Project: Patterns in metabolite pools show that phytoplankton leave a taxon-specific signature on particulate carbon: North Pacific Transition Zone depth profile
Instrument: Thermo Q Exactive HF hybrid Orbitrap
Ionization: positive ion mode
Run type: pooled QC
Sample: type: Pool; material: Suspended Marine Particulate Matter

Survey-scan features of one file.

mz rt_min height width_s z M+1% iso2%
276.119 13.16 3.0e4 15 - - -
346.066 13.18 6.3e4 6 1 28 -
390.030 13.18 3.2e4 6 - - -
300.192 13.18 3.0e4 78 - - -
243.059 13.19 2.3e5 8 1 11 -
232.141 13.19 1.8e5 11 - - -
202.033 13.19 7.0e4 8 - - -
277.140 13.19 6.7e4 8 - - -
311.057 13.19 6.1e4 7 - - -
265.041 13.19 6.0e4 10 - - -
289.162 13.19 5.0e4 12 - - -
333.039 13.19 4.1e4 6 - - -
324.085 13.19 4.0e4 5 - - -
263.085 13.19 3.7e4 7 - - -
305.040 13.19 3.7e4 6 - - -
652.052 13.19 3.3e4 8 - - -
372.094 13.19 3.1e4 7 - - -
325.043 13.21 1.2e5 10 - - -
373.093 13.21 1.1e5 85 - - -
378.111 13.21 1.0e5 8 - - -
213.094 13.21 8.9e4 20 - - -
308.116 13.21 6.6e4 8 - - -
369.007 13.21 4.1e4 11 - - -
625.116 13.21 4.1e4 9 - - -
224.014 13.21 3.6e4 9 - - -
162.998 13.21 3.6e4 6 - - -
281.973 13.21 3.4e4 10 - - -
444.271 13.22 7.5e4 91 - - -
347.025 13.22 6.9e4 10 - - -
608.089 13.22 6.5e4 9 - - -
259.991 13.22 5.2e4 9 - - -
630.071 13.22 4.3e4 9 - - -
264.007 13.22 4.1e4 11 - - -
222.059 13.22 3.1e4 8 - - -
445.072 13.24 6.3e4 10 - - -
285.030 13.24 5.2e4 87 - - -
184.980 13.24 4.5e4 7 - - -
440.117 13.27 4.8e4 11 - - -
99.092 13.27 3.0e4 124 - - -
357.098 13.29 7.8e4 93 - - -
134.118 13.30 3.0e4 82 - - -
116.119 13.34 1.5e5 34 - - -
527.159 13.34 3.4e4 26 - - -
274.151 13.34 3.4e4 85 - - -
190.057 13.38 5.4e4 9 - - -
273.986 13.38 3.6e4 7 - - -
195.013 13.40 1.4e5 8 - - -
238.977 13.40 9.4e4 9 - - -
293.031 13.40 6.0e4 9 - - -
170.012 13.40 5.4e4 8 - - -
84.045 13.40 4.9e4 14 - - -
127.025 13.41 1.3e5 8 - - -
428.083 13.41 8.5e4 8 - - -
190.993 13.41 4.2e4 8 - - -
172.024 13.41 4.1e4 8 - - -
245.057 13.41 4.0e4 12 - - -
335.074 13.43 5.9e4 8 - - -
522.203 13.43 3.7e4 24 - - -
223.075 13.45 8.3e4 10 - - -
338.091 13.45 4.5e4 11 - - -
304.161 13.46 3.7e4 9 - - -
100.113 13.49 8.2e4 97 - - -
246.218 13.51 3.6e4 29 - - -
155.950 13.58 4.0e4 69 - - -
130.098 13.63 3.1e4 60 - - -
417.151 13.65 7.9e4 9 - - -
186.160 13.65 5.5e4 48 - - -
324.059 13.65 5.2e4 10 - - -
74.072 13.65 5.1e4 162 - - -
221.922 13.66 5.0e4 66 - - -
84.045 13.66 4.7e4 12 - - -
238.854 13.66 3.4e4 31 - - -
220.888 13.68 6.6e4 53 - - -
115.123 13.68 4.8e4 45 - - -
196.977 13.68 3.8e4 54 - - -
165.009 13.69 8.0e4 85 - - -
157.029 13.71 5.5e4 118 - - -
181.048 13.71 3.5e4 102 - - -
175.144 13.72 1.3e5 17 - - -
347.993 13.72 4.3e4 11 - - -
205.972 13.72 3.1e4 47 - - -
64.065 13.77 4.1e4 87 - - -
142.948 13.78 4.0e4 99 - - -
313.044 13.78 3.6e4 74 - - -
178.993 13.83 1.8e5 8 - - -
200.975 13.83 8.8e4 8 - - -
255.029 13.83 5.0e4 7 - - -
294.952 13.83 4.8e4 76 - - -
390.080 13.85 4.2e4 8 - - -
159.044 13.89 4.9e4 61 - - -
335.978 13.91 4.0e4 52 - - -
207.018 13.92 3.3e4 68 - - -
272.970 13.94 1.2e5 111 - - -
540.211 13.94 6.9e4 40 - - -
428.037 13.94 6.6e4 44 - - -
167.007 13.94 4.4e4 84 - - -
212.986 13.95 4.8e4 58 - - -
63.058 14.03 5.3e4 86 - - -
164.067 14.05 7.8e4 139 - - -
286.990 14.06 4.6e4 8 - - -
